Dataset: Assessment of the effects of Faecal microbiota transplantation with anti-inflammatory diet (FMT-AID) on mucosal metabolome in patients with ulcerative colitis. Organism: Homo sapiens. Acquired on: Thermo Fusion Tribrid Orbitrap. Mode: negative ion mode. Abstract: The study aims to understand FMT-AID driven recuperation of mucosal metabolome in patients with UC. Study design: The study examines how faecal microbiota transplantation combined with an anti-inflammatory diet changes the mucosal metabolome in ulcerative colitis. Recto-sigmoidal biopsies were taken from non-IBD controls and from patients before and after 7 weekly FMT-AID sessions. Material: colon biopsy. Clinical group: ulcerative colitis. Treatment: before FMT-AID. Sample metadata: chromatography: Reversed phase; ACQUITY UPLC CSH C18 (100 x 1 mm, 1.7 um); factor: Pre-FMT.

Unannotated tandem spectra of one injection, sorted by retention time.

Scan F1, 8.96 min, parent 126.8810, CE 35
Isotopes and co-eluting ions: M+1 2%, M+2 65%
(126.8801 100.0)|(109.8556 28.3)|(70.0076 28.0)

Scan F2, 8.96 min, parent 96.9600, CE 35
(96.9595 100.0)|(79.9568 37.3)|(78.9585 49.1)|(51.9206 2.1)

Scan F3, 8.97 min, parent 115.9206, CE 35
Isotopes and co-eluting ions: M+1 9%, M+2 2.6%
(115.9200 89.6)|(99.9251 100.0)

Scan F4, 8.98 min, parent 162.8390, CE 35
(162.8381 100.0)|(118.9916 1.8)|(118.0287 1.4)|(102.9136 1.2)|(91.0547 12.4)|(85.0043 1.4)

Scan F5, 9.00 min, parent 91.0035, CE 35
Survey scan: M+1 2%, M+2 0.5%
(78.0129 83.1)|(76.8730 96.3)|(69.0449 100.0)|(63.9981 95.9)|(50.0623 96.1)

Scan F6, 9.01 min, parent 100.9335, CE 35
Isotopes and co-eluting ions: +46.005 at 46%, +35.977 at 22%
(98.9863 100.0)|(91.0738 94.4)|(60.9480 91.3)

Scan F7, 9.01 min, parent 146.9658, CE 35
(102.9479 15.2)|(102.9312 23.3)|(81.0753 5.0)|(70.0885 4.5)|(61.9878 100.0)

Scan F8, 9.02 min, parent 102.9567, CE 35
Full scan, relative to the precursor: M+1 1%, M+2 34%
(84.0598 99.6)|(83.0495 89.8)|(82.0360 89.5)|(79.9424 100.0)|(70.9793 77.0)|(67.9864 96.4)|(66.9243 91.7)|(64.9905 91.3)

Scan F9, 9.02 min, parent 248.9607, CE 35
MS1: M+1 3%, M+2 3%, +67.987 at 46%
(193.7765 2.6)|(180.8983 7.4)|(156.0691 3.1)|(136.9090 58.4)|(124.0064 3.6)|(117.9574 2.7)|(112.9849 100.0)|(92.9193 75.6)|(90.9035 5.5)

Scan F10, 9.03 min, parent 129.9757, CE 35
(88.0397 26.6)|(82.8941 6.8)|(61.9878 100.0)

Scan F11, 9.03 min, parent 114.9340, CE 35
(114.9333 87.8)|(112.4323 9.8)|(102.8258 8.9)|(97.9307 100.0)|(81.2708 9.2)|(69.2812 10.1)|(68.6541 9.2)|(57.9465 10.0)

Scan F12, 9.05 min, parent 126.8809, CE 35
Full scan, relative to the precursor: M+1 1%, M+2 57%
(126.8802 100.0)|(119.9299 27.5)|(111.9909 34.4)|(81.9958 27.4)|(79.9523 27.8)

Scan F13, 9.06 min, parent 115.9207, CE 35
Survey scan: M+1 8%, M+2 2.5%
(115.9199 88.5)|(99.9251 100.0)

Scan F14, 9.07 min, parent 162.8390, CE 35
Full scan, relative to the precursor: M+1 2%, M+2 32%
(162.8382 100.0)|(119.0497 2.0)|(118.9920 2.3)|(112.0583 1.5)|(91.0547 17.3)|(68.9904 1.5)|(68.9370 1.8)|(61.0741 1.8)

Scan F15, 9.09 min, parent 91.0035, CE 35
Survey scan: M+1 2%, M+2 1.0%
(84.9626 97.1)|(84.1803 89.4)|(70.3126 100.0)|(70.2368 80.9)|(62.1973 92.8)|(58.8203 89.6)

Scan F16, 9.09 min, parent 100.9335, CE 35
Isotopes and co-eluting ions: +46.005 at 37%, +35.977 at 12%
(100.9329 93.4)|(97.4408 100.0)|(97.3235 91.3)|(90.6665 90.7)|(73.4194 99.7)|(58.2412 86.0)|(51.5636 97.9)

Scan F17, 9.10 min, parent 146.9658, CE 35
(146.9655 5.8)|(126.8941 6.1)|(114.0935 4.4)|(113.0688 5.5)|(102.9479 18.2)|(102.9369 7.7)|(102.9311 22.4)|(100.9874 4.5)|(100.9327 7.1)|(95.9140 6.4)|(76.9801 4.7)|(61.9878 100.0)

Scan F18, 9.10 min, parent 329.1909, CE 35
(329.1891 10.6)|(279.7772 7.0)|(270.0097 27.1)|(246.8455 6.0)|(192.9272 9.4)|(182.8956 10.2)|(146.9224 54.1)|(138.9059 21.0)|(136.9090 9.6)|(135.0304 7.2)|(102.9329 100.0)|(102.0653 6.9)|(100.9329 7.9)|(94.9162 18.6)

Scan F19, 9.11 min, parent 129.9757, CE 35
(97.8526 5.8)|(88.0396 22.9)|(85.8944 6.8)|(61.9878 100.0)

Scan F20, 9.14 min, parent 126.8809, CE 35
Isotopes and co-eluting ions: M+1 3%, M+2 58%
(126.8802 100.0)|(66.9888 53.7)|(62.8886 54.9)|(51.9875 61.8)

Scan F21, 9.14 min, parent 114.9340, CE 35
(114.9333 94.1)|(112.1789 8.8)|(99.9721 10.1)|(97.9308 100.0)|(87.1465 10.6)|(55.6503 9.1)|(50.3551 10.1)

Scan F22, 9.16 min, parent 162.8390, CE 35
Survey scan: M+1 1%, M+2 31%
(162.8381 100.0)|(118.9919 6.6)|(107.9022 3.7)|(91.0547 51.5)|(88.0673 3.8)|(78.9719 3.7)|(60.0159 4.4)

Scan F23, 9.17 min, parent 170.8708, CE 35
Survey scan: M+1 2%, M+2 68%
(126.8802 100.0)|(125.8723 4.8)|(102.9560 2.1)

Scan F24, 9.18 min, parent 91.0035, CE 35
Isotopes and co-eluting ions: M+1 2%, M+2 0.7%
(73.3183 83.0)|(63.9658 88.5)|(59.6769 81.6)|(58.4827 75.8)|(58.4552 87.6)|(54.9690 100.0)

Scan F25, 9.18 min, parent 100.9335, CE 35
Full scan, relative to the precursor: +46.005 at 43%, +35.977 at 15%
(100.9329 85.7)|(90.5932 81.5)|(89.2990 100.0)|(84.1411 71.8)|(80.8378 79.5)|(73.3050 72.6)|(69.3292 77.8)|(63.5327 72.6)|(54.2923 85.8)

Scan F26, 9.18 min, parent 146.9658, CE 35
(102.9480 22.6)|(102.9370 7.8)|(102.9313 27.5)|(100.9328 8.5)|(61.9878 100.0)|(51.0356 5.1)

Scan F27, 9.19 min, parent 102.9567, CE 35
(95.5403 81.6)|(79.8532 83.7)|(78.9221 75.3)|(72.2087 85.1)|(55.2813 100.0)

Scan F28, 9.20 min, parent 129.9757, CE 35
(88.0397 21.7)|(83.8879 7.7)|(61.9878 100.0)

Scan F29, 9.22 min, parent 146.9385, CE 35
(115.0558 5.5)|(112.8966 5.2)|(102.9480 22.9)|(102.9314 41.9)|(100.9322 6.4)|(99.9248 5.2)|(85.9084 6.0)|(78.9368 5.2)|(78.1085 5.1)|(61.9878 100.0)

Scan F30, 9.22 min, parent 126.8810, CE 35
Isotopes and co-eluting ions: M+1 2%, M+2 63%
(103.0091 94.3)|(65.0096 100.0)

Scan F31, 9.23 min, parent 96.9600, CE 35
(96.9595 100.0)|(79.9567 35.9)|(79.8715 2.8)|(78.9585 83.5)|(57.0767 2.8)

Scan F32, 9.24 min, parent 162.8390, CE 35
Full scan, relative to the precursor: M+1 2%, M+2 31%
(162.8381 100.0)|(130.9997 1.1)|(118.9917 1.5)|(112.0946 1.0)|(104.8755 1.1)|(91.0546 11.4)|(78.0196 1.1)|(74.0753 1.0)

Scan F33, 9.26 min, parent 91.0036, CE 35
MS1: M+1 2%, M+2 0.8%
(80.8645 81.7)|(72.6842 89.8)|(66.5388 100.0)|(60.8337 93.3)|(57.5183 93.1)|(51.6531 80.0)

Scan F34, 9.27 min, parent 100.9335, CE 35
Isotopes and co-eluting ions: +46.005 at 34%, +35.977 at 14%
(100.9328 100.0)|(85.5158 60.5)|(83.5368 70.7)|(77.8278 63.3)

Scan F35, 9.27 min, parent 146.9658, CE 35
(102.9479 18.7)|(102.9312 27.4)|(100.9327 5.5)|(84.8798 5.0)|(61.9878 100.0)|(61.0734 4.3)|(53.0474 4.9)

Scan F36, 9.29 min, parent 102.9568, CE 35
(94.5032 81.2)|(93.9714 81.4)|(81.9610 100.0)

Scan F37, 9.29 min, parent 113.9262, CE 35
(113.9255 99.6)|(97.9307 100.0)|(92.9259 14.6)|(74.9365 15.2)

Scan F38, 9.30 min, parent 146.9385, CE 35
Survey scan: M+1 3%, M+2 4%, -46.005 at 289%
(124.1055 6.9)|(102.9482 35.4)|(102.9312 26.3)|(100.9329 8.5)|(93.0784 8.8)|(61.9878 100.0)

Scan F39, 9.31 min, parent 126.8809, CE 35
(126.8800 100.0)|(91.3965 33.6)|(67.3541 37.3)|(53.8994 28.4)

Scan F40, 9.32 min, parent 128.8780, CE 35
(98.9385 100.0)|(97.9307 10.2)|(92.8845 3.6)|(85.0286 3.5)|(82.0918 3.1)

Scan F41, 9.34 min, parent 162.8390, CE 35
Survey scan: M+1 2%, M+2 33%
(162.8382 100.0)|(155.1328 2.2)|(118.9919 5.3)|(118.0462 2.2)|(91.0547 22.4)|(74.9995 2.3)

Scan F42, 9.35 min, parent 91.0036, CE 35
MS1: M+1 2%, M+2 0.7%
(77.3937 89.8)|(68.3267 100.0)|(64.2255 88.2)|(62.8633 82.3)|(62.2270 95.5)|(54.8302 90.1)|(51.8154 87.7)|(50.3881 85.2)|(50.3802 96.0)

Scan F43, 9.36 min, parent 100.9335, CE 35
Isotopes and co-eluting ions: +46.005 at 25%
(100.9328 100.0)|(97.8988 70.6)|(91.9862 66.7)|(77.9213 70.3)

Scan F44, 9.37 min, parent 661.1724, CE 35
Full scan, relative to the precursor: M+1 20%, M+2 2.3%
(603.1622 3.6)|(571.1725 100.0)|(570.1697 6.2)|(527.1832 6.4)|(512.1595 11.5)|(511.1549 2.1)

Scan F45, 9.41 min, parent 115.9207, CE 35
(115.9200 87.5)|(99.9251 100.0)

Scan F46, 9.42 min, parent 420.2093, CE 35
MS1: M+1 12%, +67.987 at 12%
(420.2070 11.6)|(374.2430 31.2)|(356.1908 100.0)|(355.1871 7.5)|(354.1751 9.8)|(352.2191 7.6)|(338.1800 30.8)|(334.2088 27.8)|(316.1982 38.9)|(272.2087 61.2)|(230.0869 20.9)|(229.0834 14.3)|(190.1307 24.9)|(189.1274 13.1)

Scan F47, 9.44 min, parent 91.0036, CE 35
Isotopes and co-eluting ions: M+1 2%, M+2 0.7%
(78.6683 91.1)|(76.7283 94.4)|(75.6404 100.0)|(71.4237 85.8)|(71.0653 96.8)|(58.1671 81.7)|(57.1052 86.1)

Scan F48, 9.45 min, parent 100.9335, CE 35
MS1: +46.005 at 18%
(97.5435 79.0)|(90.5821 91.4)|(83.2339 100.0)|(70.2674 93.2)|(66.2170 91.7)|(57.3975 80.2)|(56.7638 85.3)|(53.3139 83.3)

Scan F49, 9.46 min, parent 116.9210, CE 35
(100.9253 9.0)|(99.9251 100.0)

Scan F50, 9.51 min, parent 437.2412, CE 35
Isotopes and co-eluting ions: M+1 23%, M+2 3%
(217.0835 3.0)|(191.0679 5.8)|(169.0861 2.5)|(61.9878 100.0)

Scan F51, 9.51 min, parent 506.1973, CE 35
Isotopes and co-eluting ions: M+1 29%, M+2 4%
(130.9434 56.4)|(100.9330 100.0)

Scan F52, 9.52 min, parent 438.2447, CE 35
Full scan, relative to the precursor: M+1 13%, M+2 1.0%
(249.1845 2.1)|(191.0681 2.2)|(120.0115 3.5)|(62.9848 2.2)|(61.9878 100.0)

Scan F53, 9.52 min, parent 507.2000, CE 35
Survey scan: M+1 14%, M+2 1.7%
(279.2318 4.4)|(131.9433 23.0)|(130.9434 51.8)|(101.9331 46.7)|(100.9329 100.0)

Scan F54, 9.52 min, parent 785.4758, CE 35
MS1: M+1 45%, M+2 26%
(410.2197 100.0)|(374.2431 16.4)

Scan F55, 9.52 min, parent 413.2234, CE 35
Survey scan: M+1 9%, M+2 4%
(377.2310 74.7)|(375.2458 79.3)|(359.2201 49.3)|(341.2102 100.0)|(288.7768 36.2)|(197.1171 70.6)|(165.9498 29.9)|(148.8309 36.5)|(148.8108 52.2)|(136.8562 32.5)|(131.0806 32.3)|(102.9328 39.1)|(69.8972 29.1)

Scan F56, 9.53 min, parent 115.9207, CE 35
(115.9199 85.0)|(99.9251 100.0)

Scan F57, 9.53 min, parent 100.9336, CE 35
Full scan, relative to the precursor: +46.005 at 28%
(95.9084 88.5)|(76.5346 94.8)|(75.9079 93.7)|(74.1175 92.4)|(74.0858 82.8)|(70.3824 88.8)|(69.7390 81.3)|(56.2536 97.1)|(54.4890 81.3)|(50.6039 100.0)|(50.3908 87.2)

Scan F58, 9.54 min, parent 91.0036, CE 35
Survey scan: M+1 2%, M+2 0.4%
(76.7717 88.2)|(50.6870 100.0)

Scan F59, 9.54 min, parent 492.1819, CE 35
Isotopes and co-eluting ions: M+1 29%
(116.9277 100.0)|(99.9251 3.3)

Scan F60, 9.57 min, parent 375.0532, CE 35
(329.0453 100.0)|(311.0348 6.0)|(309.0392 20.1)|(290.1835 6.3)|(232.1081 9.8)|(231.0114 25.3)|(211.0053 14.6)|(175.0197 11.4)|(155.0136 16.1)|(152.9836 14.1)|(133.0119 5.6)|(105.0171 15.9)|(96.9920 19.4)|(94.9963 6.5)

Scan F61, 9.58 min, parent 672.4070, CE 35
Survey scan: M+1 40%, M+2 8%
(297.1515 100.0)|(183.0110 3.2)

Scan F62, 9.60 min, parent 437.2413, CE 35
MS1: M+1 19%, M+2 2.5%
(391.2832 5.0)|(191.0678 2.8)|(152.9949 8.8)|(116.9277 2.2)|(78.9583 2.5)|(61.9878 100.0)

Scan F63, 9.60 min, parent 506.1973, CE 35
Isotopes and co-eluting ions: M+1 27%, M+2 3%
(130.9434 53.1)|(100.9330 100.0)

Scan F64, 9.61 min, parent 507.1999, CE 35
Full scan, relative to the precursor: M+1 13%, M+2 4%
(279.2316 10.2)|(131.9433 21.7)|(130.9434 48.7)|(101.9331 44.6)|(100.9330 100.0)

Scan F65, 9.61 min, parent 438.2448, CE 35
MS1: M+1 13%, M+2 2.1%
(393.0979 8.5)|(392.2861 6.3)|(332.1066 8.3)|(249.1844 11.0)|(167.1067 4.8)|(152.9948 11.7)|(145.9299 8.9)|(120.0115 17.6)|(116.9277 11.1)|(101.9401 4.9)|(100.9328 15.6)|(99.9250 14.3)|(78.9584 9.4)|(61.9878 100.0)

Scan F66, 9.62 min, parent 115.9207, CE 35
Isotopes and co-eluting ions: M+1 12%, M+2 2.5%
(115.9199 87.0)|(99.9251 100.0)

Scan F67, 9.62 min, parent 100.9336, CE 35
(100.9328 94.0)|(84.5443 82.3)|(81.5226 80.2)|(80.0831 82.4)|(79.8009 91.7)|(67.0210 96.0)|(64.7728 85.4)|(60.7454 100.0)|(58.8450 80.7)|(57.7457 92.3)

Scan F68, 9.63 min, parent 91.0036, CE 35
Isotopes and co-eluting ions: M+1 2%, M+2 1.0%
(81.8815 86.2)|(69.1798 94.2)|(62.5876 100.0)|(61.2307 85.7)|(59.0445 96.5)|(58.7719 93.8)

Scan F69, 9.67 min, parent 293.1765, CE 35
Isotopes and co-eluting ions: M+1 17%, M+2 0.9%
(293.1751 20.2)|(249.1848 12.4)|(236.1042 65.1)|(221.1536 100.0)|(220.1458 45.4)|(218.0935 2.1)|(205.1224 4.4)|(193.1588 35.7)|(192.1146 16.8)|(177.0911 4.4)|(136.0886 14.7)|(96.9595 2.0)

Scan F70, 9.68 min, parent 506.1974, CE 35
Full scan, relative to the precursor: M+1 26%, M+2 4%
(130.9434 53.2)|(100.9330 100.0)

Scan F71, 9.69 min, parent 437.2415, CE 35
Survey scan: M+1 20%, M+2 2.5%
(419.1949 12.0)|(391.2821 5.3)|(383.2184 6.9)|(365.2082 13.5)|(343.2260 9.3)|(311.1664 3.6)|(299.2369 3.7)|(261.1485 3.3)|(257.1144 3.4)|(155.1176 6.9)|(152.9949 24.6)|(116.9278 8.4)|(78.9584 8.0)|(61.9878 100.0)

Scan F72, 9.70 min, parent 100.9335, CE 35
(100.9327 100.0)|(52.9987 57.3)

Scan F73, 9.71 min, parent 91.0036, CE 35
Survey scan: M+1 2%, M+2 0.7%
(79.5746 93.1)|(79.1924 85.6)|(73.2113 90.1)|(69.0860 100.0)|(55.8502 94.9)

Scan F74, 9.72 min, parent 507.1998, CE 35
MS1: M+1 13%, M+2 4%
(279.2316 19.4)|(152.9948 3.2)|(131.9433 21.7)|(130.9434 49.9)|(101.9331 43.1)|(100.9330 100.0)

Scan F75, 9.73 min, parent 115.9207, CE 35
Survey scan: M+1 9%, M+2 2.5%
(115.9199 90.4)|(99.9251 100.0)

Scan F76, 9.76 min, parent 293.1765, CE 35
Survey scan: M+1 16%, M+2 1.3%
(293.1771 28.0)|(261.1483 14.7)|(249.1847 3.3)|(236.1042 65.0)|(221.1535 100.0)|(220.1458 45.8)|(205.1222 4.1)|(193.1588 9.1)|(192.1146 9.5)|(177.0910 3.4)|(136.0883 3.4)|(96.9595 8.4)|(79.9567 3.0)|(71.0133 3.0)

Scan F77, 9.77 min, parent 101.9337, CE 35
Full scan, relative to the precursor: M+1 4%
(75.4540 100.0)|(75.4314 89.9)|(52.8183 90.6)

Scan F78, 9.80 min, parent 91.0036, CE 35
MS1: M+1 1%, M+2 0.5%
(84.9557 96.4)|(78.4375 100.0)|(70.4230 84.6)|(62.3993 94.8)|(55.0606 74.9)|(54.4290 91.5)|(53.8340 82.9)|(52.3917 93.1)|(52.3865 80.6)

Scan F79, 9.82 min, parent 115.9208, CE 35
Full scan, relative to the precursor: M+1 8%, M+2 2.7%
(115.9199 90.7)|(99.9251 100.0)

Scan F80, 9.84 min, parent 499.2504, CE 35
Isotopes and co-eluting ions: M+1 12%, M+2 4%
(458.1203 5.7)|(453.3191 5.8)|(439.3494 9.0)|(414.3553 5.2)|(311.1667 5.6)|(187.0964 7.8)|(159.1127 7.8)|(158.9772 5.9)|(130.9432 8.3)|(116.9278 25.0)|(112.9851 22.1)|(100.9326 12.9)|(96.9592 5.7)|(61.9878 100.0)

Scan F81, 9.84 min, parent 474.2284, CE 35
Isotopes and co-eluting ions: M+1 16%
(436.2504 100.0)|(426.8197 13.4)|(390.2374 15.2)|(311.1663 20.6)|(297.1525 17.5)|(285.2424 57.4)|(278.1829 82.4)|(277.2159 42.4)|(277.1795 49.1)|(253.9726 13.7)|(224.2818 13.4)|(130.9435 41.2)|(100.9329 97.5)|(78.9580 15.2)

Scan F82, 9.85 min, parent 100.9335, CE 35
(100.9329 100.0)|(94.1013 52.7)|(88.1059 49.0)|(69.5052 54.9)|(65.3815 49.2)|(60.7796 52.1)|(51.3173 41.7)

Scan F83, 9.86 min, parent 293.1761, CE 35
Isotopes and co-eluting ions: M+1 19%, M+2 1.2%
(293.1774 97.7)|(261.1481 10.6)|(249.1849 7.4)|(236.1042 64.8)|(221.1536 100.0)|(220.1457 49.0)|(193.1587 14.3)|(192.1146 9.9)|(177.0911 6.8)|(136.0886 3.8)|(96.9594 40.2)|(89.0236 3.1)|(79.9567 13.1)|(71.0133 4.1)

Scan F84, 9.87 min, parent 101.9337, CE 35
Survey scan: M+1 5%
(85.1125 98.0)|(83.4037 100.0)|(73.9639 95.3)|(72.2150 96.7)|(66.7852 90.4)|(65.7045 98.0)|(65.3755 99.0)|(57.4374 99.2)|(56.1744 94.2)

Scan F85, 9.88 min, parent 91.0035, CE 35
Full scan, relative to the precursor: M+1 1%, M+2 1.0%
(81.5728 100.0)|(80.0613 99.2)|(57.4206 82.6)|(55.2612 88.5)|(54.6612 84.7)|(52.5234 83.1)|(50.6305 85.8)

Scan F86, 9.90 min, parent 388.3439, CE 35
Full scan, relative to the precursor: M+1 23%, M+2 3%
(350.2747 18.8)|(347.3808 15.9)|(284.2766 24.0)|(283.2952 16.8)|(217.9384 15.7)|(137.8383 14.3)|(103.0589 16.1)|(102.0556 100.0)|(100.9329 31.9)

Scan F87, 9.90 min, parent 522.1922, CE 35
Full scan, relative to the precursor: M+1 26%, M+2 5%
(435.2496 32.5)|(171.0055 3.4)|(152.9949 100.0)|(130.9434 48.2)|(100.9330 81.8)|(96.9690 2.3)|(78.9585 14.2)

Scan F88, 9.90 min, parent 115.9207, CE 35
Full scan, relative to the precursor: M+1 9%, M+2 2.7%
(115.9199 90.9)|(99.9251 100.0)|(83.9302 2.0)

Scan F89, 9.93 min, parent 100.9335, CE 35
(100.9329 100.0)|(92.0349 41.2)|(76.8915 34.8)

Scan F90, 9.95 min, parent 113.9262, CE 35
(113.9256 68.6)|(97.9307 100.0)|(76.0343 6.5)|(63.8922 5.9)

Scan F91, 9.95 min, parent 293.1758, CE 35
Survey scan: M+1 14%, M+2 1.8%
(293.1776 100.0)|(261.1490 5.8)|(249.1855 9.2)|(236.1041 36.2)|(221.1535 54.0)|(220.1457 25.6)|(205.1221 3.3)|(193.1588 21.8)|(192.1145 11.6)|(136.0883 7.4)|(96.9594 39.6)|(89.0238 3.2)|(80.9646 3.9)|(79.9568 12.8)
